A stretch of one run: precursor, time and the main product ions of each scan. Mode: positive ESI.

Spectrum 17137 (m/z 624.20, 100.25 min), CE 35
606.26 (39), 605.37 (97), 595.47 (14), 592.47 (25), 591.24 (23), 588.60 (12), 587.66 (11), 564.31 (24), 563.26 (80), 550.32 (12), 549.36 (14), 526.46 (13), 525.30 (16), 371.13 (13), 363.19 (13), 355.06 (100), 266.98 (20), 221.16 (14)

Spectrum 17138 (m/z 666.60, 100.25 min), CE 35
649.39 (31), 648.59 (100), 647.93 (59), 635.13 (25), 631.27 (27), 630.29 (43), 620.28 (95), 617.24 (97), 610.40 (62), 607.36 (44), 599.39 (55), 581.37 (35), 578.15 (32), 563.38 (24), 541.39 (25), 535.40 (28), 515.36 (24), 376.28 (26)

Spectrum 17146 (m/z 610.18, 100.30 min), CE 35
594.54 (4), 593.50 (12), 578.90 (6), 372.98 (4), 371.96 (5), 370.91 (5), 357.06 (100), 356.06 (86), 355.06 (89), 283.03 (9), 282.08 (10), 281.08 (13), 268.98 (16), 268.00 (14), 267.00 (25), 222.99 (4), 222.00 (4), 221.03 (10)

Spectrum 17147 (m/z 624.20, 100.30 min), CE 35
606.46 (24), 605.40 (67), 595.43 (7), 594.28 (11), 592.35 (11), 591.41 (36), 574.30 (6), 564.43 (43), 563.30 (100), 549.23 (10), 516.40 (6), 493.25 (9), 477.35 (8), 372.70 (7), 371.08 (11), 355.14 (42), 266.92 (8), 221.09 (6)

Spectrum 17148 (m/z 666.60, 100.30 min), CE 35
649.38 (18), 648.31 (100), 635.08 (33), 631.74 (16), 620.29 (17), 617.21 (21), 603.63 (17), 599.34 (23), 597.40 (14), 592.32 (19), 585.46 (13), 581.44 (11), 568.38 (14), 536.14 (11), 523.74 (21), 505.17 (13), 458.19 (11), 445.78 (16)

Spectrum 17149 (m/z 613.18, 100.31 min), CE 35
595.50 (9), 594.51 (27), 579.94 (6), 538.45 (7), 520.50 (6), 358.15 (80), 357.06 (100), 356.10 (69), 355.04 (41), 283.07 (10), 281.98 (8), 280.96 (7), 270.02 (9), 269.04 (19), 268.05 (15), 266.99 (14), 223.09 (5), 221.15 (6)

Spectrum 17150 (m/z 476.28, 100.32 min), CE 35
458.23 (5), 322.20 (8), 304.31 (100)

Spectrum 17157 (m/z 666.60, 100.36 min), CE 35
649.30 (37), 648.44 (100), 635.40 (14), 634.48 (43), 620.21 (18), 610.28 (24), 607.32 (16), 599.42 (32), 585.41 (14), 581.34 (25), 548.23 (13), 509.82 (13), 464.29 (13), 460.36 (15), 452.36 (13), 449.56 (13), 415.48 (13), 357.12 (12)

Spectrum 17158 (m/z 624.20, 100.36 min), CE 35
606.41 (8), 605.41 (22), 595.35 (13), 594.38 (13), 592.33 (12), 591.24 (30), 565.15 (5), 564.29 (41), 563.34 (100), 549.43 (7), 537.28 (5), 536.29 (6), 535.48 (8), 371.18 (14), 355.04 (20), 267.06 (5)

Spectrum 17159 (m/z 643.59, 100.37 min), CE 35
643.77 (21), 641.54 (32), 625.38 (48), 615.24 (7), 611.28 (36), 607.06 (8), 600.25 (13), 597.75 (7), 584.07 (8), 583.16 (100), 569.37 (7), 555.49 (8), 551.37 (8), 515.47 (7), 469.28 (7), 433.49 (10), 336.36 (31), 335.30 (72)

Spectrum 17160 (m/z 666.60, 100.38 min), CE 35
649.76 (95), 649.06 (100), 635.24 (41), 631.24 (14), 625.18 (39), 623.37 (14), 621.42 (37), 609.46 (23), 607.38 (29), 600.28 (21), 593.35 (26), 551.21 (31), 471.71 (18), 461.38 (18), 453.20 (15), 443.18 (18), 417.18 (31), 389.33 (28)

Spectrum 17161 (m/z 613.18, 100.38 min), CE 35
595.33 (60), 594.47 (58), 576.36 (12), 569.36 (39), 567.47 (12), 553.33 (14), 551.35 (13), 541.42 (100), 538.47 (31), 520.56 (25), 502.49 (22), 358.15 (69), 357.07 (58), 356.03 (50), 355.00 (54), 283.29 (23), 282.14 (13), 268.04 (27)

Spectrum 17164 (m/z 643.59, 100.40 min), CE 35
641.57 (34), 626.40 (6), 625.37 (38), 611.27 (19), 599.44 (5), 585.40 (13), 583.37 (100), 582.69 (20), 574.34 (6), 555.56 (6), 548.33 (6), 496.45 (5), 494.42 (5), 471.21 (5), 391.37 (7), 336.44 (22), 335.41 (52), 308.30 (8)

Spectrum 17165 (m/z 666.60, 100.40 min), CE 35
649.77 (57), 649.04 (100), 635.29 (41), 625.46 (48), 621.38 (12), 609.52 (26), 607.20 (17), 593.38 (20), 589.61 (12), 477.04 (15), 417.30 (22), 393.15 (14), 389.06 (22), 371.31 (20), 311.35 (15), 305.27 (14), 289.06 (12), 259.36 (13)

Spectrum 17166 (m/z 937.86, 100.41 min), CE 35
685.57 (22), 669.39 (9), 458.17 (9), 449.28 (6), 435.06 (20), 433.11 (6), 431.04 (49), 417.12 (100), 415.18 (5)

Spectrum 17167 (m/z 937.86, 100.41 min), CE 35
686.56 (5), 685.43 (10), 669.07 (5), 450.19 (4), 449.09 (10), 434.83 (10), 432.15 (9), 431.09 (47), 418.21 (18), 417.06 (100)

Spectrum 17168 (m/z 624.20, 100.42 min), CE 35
607.51 (8), 606.53 (9), 565.34 (5), 564.26 (20), 414.13 (8), 391.27 (20), 390.66 (21), 373.22 (100), 371.16 (8), 355.14 (8)

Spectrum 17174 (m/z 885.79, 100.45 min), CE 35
830.73 (4), 778.10 (15), 777.29 (9), 680.18 (17), 642.87 (21), 633.59 (14), 626.41 (5), 625.40 (36), 414.22 (5), 391.09 (15), 374.45 (11), 373.31 (100), 289.21 (4)

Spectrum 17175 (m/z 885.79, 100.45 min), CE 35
868.41 (6), 679.65 (7), 644.26 (13), 643.26 (12), 642.55 (11), 634.54 (8), 627.43 (5), 626.42 (14), 625.49 (45), 607.67 (5), 414.04 (9), 392.00 (13), 391.05 (16), 375.13 (6), 374.39 (23), 373.13 (100), 371.27 (13), 355.17 (5)

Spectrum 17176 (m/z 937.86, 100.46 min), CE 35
685.50 (20), 449.08 (8), 435.04 (17), 433.05 (6), 431.06 (38), 417.15 (100)

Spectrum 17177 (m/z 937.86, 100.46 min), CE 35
686.48 (8), 685.52 (25), 669.11 (11), 448.93 (6), 435.04 (22), 433.09 (8), 432.17 (11), 431.00 (59), 418.18 (21), 417.05 (100), 415.34 (8), 373.05 (6)

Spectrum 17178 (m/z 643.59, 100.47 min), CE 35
643.58 (13), 641.55 (68), 625.48 (29), 616.10 (8), 611.16 (25), 585.66 (7), 583.29 (85), 581.68 (18), 556.55 (6), 550.96 (7), 548.34 (12), 428.89 (5), 391.91 (8), 389.15 (7), 381.20 (5), 336.53 (20), 335.46 (100), 333.27 (5)

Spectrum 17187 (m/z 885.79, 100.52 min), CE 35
867.75 (8), 830.98 (7), 829.75 (9), 777.64 (6), 773.68 (5), 679.89 (10), 665.99 (9), 643.82 (6), 642.74 (29), 634.84 (7), 626.80 (6), 625.48 (52), 525.27 (7), 390.96 (32), 374.14 (13), 373.12 (100), 371.24 (20), 355.06 (8)

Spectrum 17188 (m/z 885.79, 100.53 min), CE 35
868.74 (5), 829.79 (7), 816.79 (6), 777.79 (13), 680.75 (6), 679.81 (6), 644.02 (7), 642.87 (18), 633.63 (13), 626.46 (32), 625.43 (59), 391.61 (5), 390.74 (30), 376.29 (5), 374.21 (24), 373.22 (100), 371.15 (17), 369.18 (5)

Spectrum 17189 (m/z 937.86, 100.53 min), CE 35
919.71 (6), 685.56 (18), 669.14 (7), 448.87 (15), 435.06 (17), 433.06 (5), 430.96 (47), 417.10 (100)

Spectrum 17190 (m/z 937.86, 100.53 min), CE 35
686.58 (9), 685.63 (31), 669.26 (10), 472.26 (7), 457.99 (5), 451.80 (6), 450.14 (5), 448.88 (7), 436.04 (5), 435.16 (15), 434.43 (4), 433.27 (6), 432.13 (18), 431.04 (55), 418.14 (26), 417.12 (100), 415.10 (6), 330.95 (4)

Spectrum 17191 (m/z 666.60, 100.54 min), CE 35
650.57 (11), 649.76 (100), 649.06 (80), 639.44 (11), 638.80 (13), 631.25 (22), 625.42 (75), 621.33 (11), 609.38 (12), 607.05 (13), 593.45 (10), 463.38 (15), 435.16 (17), 406.80 (11), 389.26 (17), 387.21 (24), 345.20 (10), 279.22 (13)

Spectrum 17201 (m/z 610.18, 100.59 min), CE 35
592.36 (19), 591.32 (41), 519.34 (4), 370.92 (5), 355.02 (100), 281.04 (9), 267.00 (20), 221.10 (6)

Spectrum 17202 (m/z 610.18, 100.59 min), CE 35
593.43 (8), 592.35 (26), 370.93 (4), 356.02 (43), 355.06 (100), 281.05 (10), 268.00 (7), 266.96 (21), 221.05 (6)

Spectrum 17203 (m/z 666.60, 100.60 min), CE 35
649.81 (30), 649.18 (100), 635.31 (9), 625.47 (21), 624.56 (11), 621.24 (8), 617.52 (9), 606.90 (9), 579.32 (14), 573.40 (10), 569.63 (8), 555.34 (9), 541.50 (8), 495.24 (8), 415.20 (7), 407.00 (8), 397.30 (7), 389.13 (29)

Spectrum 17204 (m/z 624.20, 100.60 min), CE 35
607.36 (14), 606.28 (18), 589.31 (5), 575.35 (5), 564.35 (6), 414.17 (6), 390.93 (30), 373.19 (100), 371.20 (7), 355.14 (8)

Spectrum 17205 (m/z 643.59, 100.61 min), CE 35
643.63 (100), 641.27 (34), 627.64 (13), 626.55 (53), 612.43 (18), 609.44 (9), 590.71 (10), 584.13 (17), 582.58 (9), 576.52 (22), 575.74 (13), 550.45 (15), 535.42 (11), 523.37 (9), 423.55 (9), 391.31 (13), 336.44 (43), 335.39 (35)

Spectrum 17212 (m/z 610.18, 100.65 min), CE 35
592.43 (7), 591.33 (15), 370.91 (5), 355.02 (100), 281.05 (10), 266.97 (19), 221.09 (4)

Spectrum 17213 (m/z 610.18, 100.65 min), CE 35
593.39 (6), 592.34 (11), 370.92 (5), 356.03 (55), 355.04 (100), 282.01 (4), 281.02 (11), 268.00 (8), 267.04 (18), 221.05 (7)

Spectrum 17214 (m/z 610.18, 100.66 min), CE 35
594.44 (5), 593.35 (11), 373.03 (5), 371.99 (5), 370.90 (4), 357.01 (78), 356.08 (100), 355.01 (84), 283.04 (7), 282.03 (6), 281.07 (12), 269.00 (12), 267.98 (14), 266.99 (24), 222.12 (4), 221.09 (9)

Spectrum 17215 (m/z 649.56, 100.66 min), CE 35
631.57 (24), 630.60 (5), 614.47 (4), 613.46 (7), 603.40 (4), 593.12 (41), 575.47 (100), 369.23 (40), 367.32 (17), 351.35 (11), 323.29 (8), 311.18 (9), 281.17 (4), 263.15 (9), 245.11 (18)

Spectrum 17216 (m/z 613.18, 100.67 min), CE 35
595.33 (19), 594.41 (14), 585.21 (8), 580.01 (7), 374.06 (6), 358.01 (100), 357.06 (77), 356.05 (75), 355.11 (44), 284.13 (6), 283.09 (7), 282.08 (9), 280.95 (6), 270.02 (9), 269.03 (16), 268.04 (13), 266.99 (10), 222.09 (6)

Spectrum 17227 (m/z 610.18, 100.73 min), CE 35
591.33 (5), 370.93 (5), 355.05 (100), 281.03 (10), 267.00 (19), 221.02 (5)

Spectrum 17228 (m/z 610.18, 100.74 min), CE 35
593.47 (7), 592.29 (6), 371.94 (5), 370.92 (5), 356.05 (95), 355.07 (100), 282.12 (7), 281.09 (12), 268.06 (16), 267.00 (24), 222.11 (4), 221.00 (7)

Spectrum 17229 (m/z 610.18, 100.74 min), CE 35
593.40 (7), 373.01 (4), 357.13 (100), 356.08 (65), 355.06 (75), 283.11 (6), 282.08 (8), 281.08 (10), 268.96 (13), 268.00 (12), 266.96 (22), 222.05 (4), 221.05 (6)

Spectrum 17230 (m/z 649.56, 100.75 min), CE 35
631.59 (17), 630.95 (6), 613.71 (4), 593.09 (35), 592.01 (4), 575.59 (100), 397.20 (5), 369.23 (32), 367.35 (14), 351.24 (14), 323.20 (7), 319.22 (4), 311.25 (7), 263.22 (13), 245.16 (14)

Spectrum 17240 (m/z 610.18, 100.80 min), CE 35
593.54 (8), 578.93 (6), 372.92 (4), 371.01 (5), 357.02 (100), 356.08 (73), 355.03 (81), 284.90 (4), 283.03 (8), 282.08 (8), 281.06 (11), 269.00 (18), 268.00 (12), 266.96 (25), 221.04 (9)

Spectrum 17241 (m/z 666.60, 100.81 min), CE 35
649.69 (33), 648.47 (100), 647.63 (46), 634.44 (38), 630.62 (31), 620.27 (39), 617.19 (80), 613.38 (15), 610.59 (14), 599.60 (24), 580.93 (18), 552.24 (16), 458.53 (16), 417.03 (35), 358.06 (15), 330.26 (19), 329.27 (19), 269.13 (18)

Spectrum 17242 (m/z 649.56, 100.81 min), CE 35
632.21 (5), 631.36 (24), 630.52 (8), 613.25 (9), 593.31 (32), 592.55 (17), 589.32 (8), 575.55 (100), 369.27 (34), 367.41 (12), 355.10 (4), 351.33 (12), 323.28 (11), 319.34 (8), 311.19 (8), 263.16 (16), 245.23 (22)

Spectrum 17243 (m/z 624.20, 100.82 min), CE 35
607.40 (10), 606.31 (30), 605.38 (100), 595.30 (15), 592.40 (9), 587.51 (12), 567.22 (8), 565.62 (9), 564.36 (11), 563.41 (26), 551.24 (8), 549.20 (11), 531.34 (10), 511.18 (8), 371.26 (13), 355.07 (65), 290.23 (12), 289.23 (55)

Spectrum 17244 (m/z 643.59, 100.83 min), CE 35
626.36 (22), 625.32 (98), 615.36 (22), 611.40 (43), 607.46 (18), 597.52 (19), 594.09 (18), 583.29 (65), 576.41 (21), 571.39 (25), 570.71 (16), 569.30 (25), 545.04 (18), 445.44 (14), 389.32 (12), 371.05 (17), 336.49 (28), 335.41 (100)

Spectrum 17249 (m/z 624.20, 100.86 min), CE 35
607.44 (14), 606.37 (50), 605.36 (100), 595.38 (18), 594.21 (16), 592.30 (12), 579.45 (13), 567.35 (11), 564.30 (28), 563.24 (24), 549.40 (14), 537.48 (13), 536.31 (11), 371.15 (30), 355.10 (68), 289.22 (45), 281.09 (12), 267.06 (14)

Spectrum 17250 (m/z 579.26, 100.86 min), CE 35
535.31 (100)

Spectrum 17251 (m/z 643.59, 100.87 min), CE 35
625.35 (98), 615.39 (21), 611.13 (10), 601.24 (15), 593.91 (10), 583.36 (68), 582.07 (23), 581.01 (19), 576.45 (15), 571.33 (12), 569.15 (17), 567.43 (18), 555.35 (21), 485.71 (11), 471.00 (11), 356.20 (13), 336.39 (20), 335.48 (100)

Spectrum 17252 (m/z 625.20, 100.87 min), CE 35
607.34 (54), 606.46 (37), 595.21 (7), 593.35 (27), 592.40 (8), 581.42 (100), 579.41 (25), 575.25 (20), 565.38 (14), 552.27 (15), 551.31 (22), 547.42 (9), 391.20 (27), 390.56 (19), 373.25 (98), 371.13 (8), 355.96 (20), 355.07 (20)

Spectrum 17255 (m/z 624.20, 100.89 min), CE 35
606.32 (49), 605.32 (100), 595.28 (19), 594.32 (29), 592.34 (21), 591.52 (14), 588.37 (14), 586.85 (12), 564.26 (17), 563.29 (47), 551.39 (13), 549.53 (14), 536.39 (23), 417.28 (13), 371.16 (14), 355.02 (80), 289.20 (50), 266.96 (15)

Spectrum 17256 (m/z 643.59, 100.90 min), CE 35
643.71 (10), 628.21 (11), 626.37 (10), 625.36 (82), 624.66 (15), 611.16 (14), 609.27 (8), 607.21 (14), 597.59 (9), 585.54 (13), 583.30 (100), 582.04 (10), 577.30 (8), 557.43 (8), 338.79 (8), 336.50 (22), 335.28 (99), 308.37 (14)

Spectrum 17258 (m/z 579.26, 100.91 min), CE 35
535.34 (100)

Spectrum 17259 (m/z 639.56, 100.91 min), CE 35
621.31 (12), 611.28 (17), 607.30 (17), 597.24 (100), 567.43 (5)

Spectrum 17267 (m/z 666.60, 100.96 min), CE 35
650.52 (31), 649.43 (100), 631.14 (21), 621.21 (13), 618.36 (23), 607.55 (15), 593.07 (13), 587.09 (15), 581.14 (13), 579.34 (19), 560.24 (12), 519.34 (12), 493.91 (14), 460.92 (12), 387.01 (15), 341.08 (13), 311.45 (21), 286.98 (15)

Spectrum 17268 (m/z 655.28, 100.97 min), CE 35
622.29 (7), 613.30 (43), 595.31 (100)

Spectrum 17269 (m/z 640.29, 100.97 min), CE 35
622.37 (11), 621.33 (16), 612.31 (15), 611.33 (19), 608.27 (18), 607.26 (19), 598.30 (80), 597.30 (100), 596.58 (11), 595.35 (5), 580.38 (6), 579.23 (6), 568.39 (4), 567.37 (6), 389.17 (6)

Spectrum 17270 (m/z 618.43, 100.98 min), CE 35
603.31 (9), 600.45 (43), 599.44 (9), 582.55 (6), 572.30 (9), 557.98 (6), 538.40 (15), 526.46 (21), 437.31 (8), 391.33 (14), 378.34 (14), 364.99 (18), 352.31 (100), 336.65 (8), 310.34 (12), 309.20 (10), 262.94 (9), 221.01 (6)

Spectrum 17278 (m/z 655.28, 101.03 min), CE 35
613.28 (46), 595.34 (100)

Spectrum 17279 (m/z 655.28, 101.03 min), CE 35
614.28 (38), 613.26 (25), 596.31 (100), 595.34 (47)

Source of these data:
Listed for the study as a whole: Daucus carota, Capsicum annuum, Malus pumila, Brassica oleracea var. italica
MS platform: LTQ-FT (Thermo Fisher Scientific)
Sample: isolate: KDRI2022_SE62_KP002; tissue: stalk and floret; organism: Brassica oleracea var. italica
Data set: LC-MS analysis of 15 vegetables and fruits
Accession: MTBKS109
